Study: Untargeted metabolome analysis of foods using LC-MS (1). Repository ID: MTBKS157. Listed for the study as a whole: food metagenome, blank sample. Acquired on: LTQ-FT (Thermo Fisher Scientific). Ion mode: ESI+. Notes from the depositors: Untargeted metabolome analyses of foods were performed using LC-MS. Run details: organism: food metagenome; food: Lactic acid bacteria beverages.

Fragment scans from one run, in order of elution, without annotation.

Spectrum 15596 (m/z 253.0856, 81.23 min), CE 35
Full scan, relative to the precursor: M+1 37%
105.0178;36 / 127.0264;28 / 143.0666;42 / 151.0207;537 / 151.9749;22 / 166.9953;26 / 169.0342;19 / 179.0914;34 / 187.0462;34 / 189.2168;35 / 191.1647;29 / 198.8937;72 / 207.1641;175 / 209.0151;19 / 212.1030;19 / 217.0734;206 / 221.1279;69 / 224.2308;21 / 226.9970;55 / 235.2196;1000 / 238.0551;79 / 251.0650;39

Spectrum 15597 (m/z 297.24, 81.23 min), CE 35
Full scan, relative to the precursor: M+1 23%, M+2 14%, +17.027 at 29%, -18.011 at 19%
108.9636;14 / 110.8830;13 / 154.9356;27 / 171.1452;32 / 176.9254;16 / 183.1264;26 / 184.8371;17 / 191.0673;22 / 197.0710;69 / 205.2505;12 / 225.1484;23 / 236.0309;35 / 237.0373;59 / 239.0730;74 / 243.2544;92 / 259.2368;25 / 260.9876;82 / 269.1584;24 / 279.2286;1000 / 288.0098;51

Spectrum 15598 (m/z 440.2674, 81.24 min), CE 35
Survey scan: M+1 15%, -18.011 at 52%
261.1823;403 / 284.1546;253 / 353.3466;444 / 357.0815;268 / 386.2478;195 / 394.1820;1000 / 422.3928;200

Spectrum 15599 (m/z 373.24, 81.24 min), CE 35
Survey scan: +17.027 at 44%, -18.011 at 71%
173.1079;26 / 195.2246;36 / 197.1222;25 / 201.1283;40 / 213.0077;35 / 235.1453;28 / 243.2232;30 / 265.1300;34 / 279.1999;216 / 281.0993;143 / 292.2034;31 / 318.9882;26 / 324.2447;43 / 327.4081;25 / 329.1591;50 / 337.4091;93 / 342.1088;58 / 343.1484;136 / 344.2805;26 / 345.2757;38 / 355.1095;1000 / 358.1904;127

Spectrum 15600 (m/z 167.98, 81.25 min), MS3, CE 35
79.9502;30 / 97.8758;106 / 108.1275;32 / 109.0159;57 / 109.9550;334 / 122.0841;42 / 126.0555;1000 / 126.8665;116 / 138.1369;253 / 149.9532;198

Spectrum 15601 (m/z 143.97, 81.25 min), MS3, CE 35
126.0008;1000 / 127.0923;11

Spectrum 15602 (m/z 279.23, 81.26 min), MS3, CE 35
96.9272;157 / 108.9886;122 / 122.9668;198 / 133.1875;142 / 135.1613;101 / 147.1221;114 / 154.8119;245 / 166.7074;99 / 168.6832;198 / 169.3788;102 / 182.9920;104 / 187.3244;112 / 189.1144;103 / 203.1012;180 / 219.1264;85 / 221.1837;234 / 233.1378;156 / 237.1866;492 / 243.2468;608 / 251.1340;284 / 261.0944;1000 / 261.7982;82

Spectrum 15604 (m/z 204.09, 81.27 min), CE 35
67.9810;25 / 83.9294;22 / 84.9367;14 / 95.8958;96 / 96.9857;19 / 109.9990;30 / 113.9911;547 / 125.9464;411 / 127.0240;37 / 137.9884;331 / 143.9939;1000 / 144.9774;50 / 150.0081;108 / 156.0476;248 / 162.1619;48 / 168.0155;903 / 174.0090;43 / 185.9974;479

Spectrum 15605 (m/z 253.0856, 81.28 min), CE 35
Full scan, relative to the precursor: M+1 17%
83.1016;23 / 135.0643;26 / 145.0880;39 / 146.9387;109 / 151.0424;391 / 167.2106;78 / 169.1117;92 / 175.1264;118 / 179.1188;36 / 188.7807;65 / 193.2304;140 / 195.2250;44 / 196.9919;51 / 198.9531;243 / 207.2128;114 / 209.1472;170 / 211.0108;99 / 216.9196;242 / 224.9769;159 / 235.0319;1000 / 238.0571;317

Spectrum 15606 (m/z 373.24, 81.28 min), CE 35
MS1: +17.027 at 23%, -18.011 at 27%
151.0262;43 / 159.0558;56 / 167.0312;54 / 170.9140;120 / 231.1758;53 / 265.2215;72 / 272.9977;47 / 279.2469;508 / 281.2820;126 / 283.1116;203 / 289.1011;42 / 297.2314;43 / 323.9484;82 / 327.1841;91 / 329.0461;67 / 332.3015;65 / 339.3702;98 / 342.0103;53 / 343.4150;71 / 350.4062;65 / 355.3236;1000 / 358.2271;220

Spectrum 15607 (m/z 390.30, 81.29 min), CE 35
261.1757;17 / 341.2633;1000 / 344.3349;11 / 348.7328;14 / 355.1631;84 / 359.0374;106 / 372.2162;43

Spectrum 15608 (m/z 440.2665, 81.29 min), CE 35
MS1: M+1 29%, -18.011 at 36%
139.1081;510 / 158.8701;90 / 165.1267;147 / 195.0016;447 / 209.9919;100 / 228.8950;358 / 256.1958;118 / 276.9984;119 / 381.3427;109 / 387.0137;160 / 404.1284;266 / 422.2394;1000

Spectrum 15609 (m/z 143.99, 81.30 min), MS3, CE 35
116.0652;37 / 125.9293;1000

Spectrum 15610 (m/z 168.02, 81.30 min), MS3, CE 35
98.1230;84 / 107.6724;64 / 109.8965;371 / 121.8619;57 / 125.9408;1000 / 127.0405;101 / 137.8792;79 / 140.2033;31 / 149.9910;512

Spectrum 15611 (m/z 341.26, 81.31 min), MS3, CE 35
108.7719;17 / 157.2030;11 / 161.1450;16 / 162.6483;29 / 174.9453;20 / 183.3463;30 / 200.9203;14 / 214.9720;27 / 245.5453;12 / 247.3758;25 / 255.4412;71 / 263.4500;15 / 287.5341;33 / 305.5087;26 / 323.4077;1000 / 325.4427;25

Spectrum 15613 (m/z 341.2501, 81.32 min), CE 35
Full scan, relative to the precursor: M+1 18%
203.1231;11 / 205.1087;13 / 217.1334;18 / 223.2658;10 / 227.2820;14 / 231.0276;25 / 247.3050;42 / 299.2970;12 / 305.1712;51 / 323.3590;1000

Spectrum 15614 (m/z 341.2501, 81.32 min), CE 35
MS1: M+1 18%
136.9619;10 / 183.0115;12 / 185.1672;38 / 226.9439;13 / 247.1232;16 / 325.3262;1000

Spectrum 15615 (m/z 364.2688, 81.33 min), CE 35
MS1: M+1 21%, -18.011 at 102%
121.0442;59 / 145.0916;65 / 153.1118;176 / 155.1558;115 / 175.0977;70 / 179.1064;84 / 191.0726;72 / 203.1499;62 / 232.1982;68 / 241.2250;78 / 259.1626;76 / 265.8374;103 / 277.2776;59 / 283.2102;150 / 295.2255;78 / 305.3268;208 / 306.1154;66 / 329.0015;194 / 343.9789;100 / 346.3676;577 / 347.1542;1000 / 355.2777;163

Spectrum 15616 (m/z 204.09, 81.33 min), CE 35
83.9862;30 / 84.9305;12 / 95.8941;117 / 96.9566;16 / 109.9545;15 / 113.9270;492 / 125.9524;491 / 126.9635;77 / 137.8379;250 / 143.8922;992 / 144.9513;94 / 150.0239;47 / 155.9796;194 / 157.9373;12 / 162.0691;32 / 167.9074;1000 / 174.0300;15 / 186.0485;473

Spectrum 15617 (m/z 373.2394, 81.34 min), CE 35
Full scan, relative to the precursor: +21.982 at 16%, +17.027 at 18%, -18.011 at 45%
131.0466;49 / 146.9974;105 / 173.2141;46 / 175.1207;27 / 183.0289;52 / 201.1333;36 / 222.0593;36 / 245.2188;93 / 265.1605;113 / 279.3104;331 / 281.1370;148 / 282.2251;45 / 283.1892;60 / 285.2618;57 / 327.1856;87 / 329.3318;30 / 337.2888;216 / 338.1746;54 / 343.2213;117 / 355.2573;1000 / 357.4089;54 / 358.2029;102

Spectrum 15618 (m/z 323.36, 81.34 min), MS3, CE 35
149.0714;86 / 154.9807;123 / 157.1360;85 / 163.0430;185 / 169.0956;170 / 175.2841;66 / 180.8326;71 / 183.0372;193 / 185.2128;88 / 197.0454;67 / 209.1406;153 / 223.0577;97 / 225.1541;77 / 227.0702;84 / 245.2923;203 / 247.2225;578 / 253.2831;162 / 277.2099;159 / 279.0876;66 / 287.3845;245 / 295.2367;121 / 305.3236;1000

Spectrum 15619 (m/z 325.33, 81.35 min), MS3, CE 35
110.8924;32 / 135.0014;37 / 145.1401;54 / 148.8848;27 / 151.0876;48 / 153.1213;42 / 156.9879;77 / 167.1261;39 / 169.0943;37 / 171.0363;50 / 173.1403;43 / 182.9666;22 / 185.0160;64 / 195.0875;51 / 207.1662;29 / 223.3034;25 / 247.2045;357 / 254.8861;34 / 279.4376;33 / 289.3219;32 / 297.3964;84 / 307.3051;1000

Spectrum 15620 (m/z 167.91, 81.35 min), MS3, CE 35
80.1250;38 / 108.0112;53 / 110.0695;218 / 121.8869;84 / 125.9936;1000 / 127.0823;49 / 138.0431;117 / 149.9433;405

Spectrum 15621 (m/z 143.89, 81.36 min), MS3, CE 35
98.2128;23 / 125.8954;1000

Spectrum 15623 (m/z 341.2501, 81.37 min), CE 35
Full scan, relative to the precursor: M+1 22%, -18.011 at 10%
121.0923;17 / 134.9515;12 / 147.0241;11 / 149.0420;12 / 156.8794;12 / 161.0551;17 / 174.9742;10 / 217.1792;16 / 231.2498;28 / 245.0521;11 / 281.1417;12 / 299.2754;16 / 305.2119;30 / 313.2781;12 / 323.2499;1000

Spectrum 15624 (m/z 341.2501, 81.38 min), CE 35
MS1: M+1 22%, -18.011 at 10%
158.9088;13 / 253.2645;11 / 294.2614;46 / 307.2446;67 / 312.3022;13 / 325.2930;1000

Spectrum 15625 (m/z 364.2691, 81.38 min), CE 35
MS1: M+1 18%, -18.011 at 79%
135.1746;218 / 136.8746;113 / 138.9953;63 / 147.1191;64 / 153.1143;76 / 156.9440;87 / 161.1096;91 / 168.9716;192 / 172.8744;74 / 202.9606;106 / 221.0530;56 / 235.1863;63 / 237.0102;88 / 239.0747;92 / 273.9824;216 / 305.0789;197 / 315.1357;85 / 328.9226;98 / 331.2061;66 / 346.2113;1000 / 347.1979;629 / 355.3275;106

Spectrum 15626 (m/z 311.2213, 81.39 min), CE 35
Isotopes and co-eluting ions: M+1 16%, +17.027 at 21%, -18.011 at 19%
94.9768;14 / 139.0124;14 / 167.0681;22 / 169.0934;13 / 175.2283;11 / 181.1083;17 / 183.1403;19 / 191.1262;31 / 197.0721;24 / 198.9751;16 / 211.1875;17 / 239.0003;24 / 251.1711;56 / 253.1614;53 / 265.2778;35 / 269.2855;26 / 275.3098;152 / 283.1523;21 / 293.1224;1000 / 294.1561;45 / 300.0510;19 / 302.1994;20

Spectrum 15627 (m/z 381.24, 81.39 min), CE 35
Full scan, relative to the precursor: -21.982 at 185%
164.9707;12 / 230.9194;30 / 239.0672;47 / 255.0370;25 / 264.3286;28 / 265.1831;14 / 271.2679;11 / 272.9939;37 / 278.9810;28 / 282.1648;28 / 290.8369;45 / 293.1940;38 / 299.3155;21 / 315.2790;20 / 316.1777;28 / 317.2183;22 / 324.3214;18 / 340.4185;41 / 346.3330;19 / 363.2133;1000 / 364.2624;86 / 372.2591;11

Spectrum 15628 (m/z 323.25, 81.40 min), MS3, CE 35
105.0123;77 / 142.9829;105 / 149.1547;238 / 154.9033;71 / 161.1587;65 / 167.0583;84 / 168.9783;198 / 183.1069;123 / 197.1714;84 / 217.5760;57 / 227.1262;97 / 233.0337;96 / 239.3123;159 / 245.2820;185 / 247.2262;297 / 249.1279;67 / 262.9643;80 / 281.1553;73 / 287.2061;178 / 295.1508;81 / 305.2149;1000 / 307.3032;76
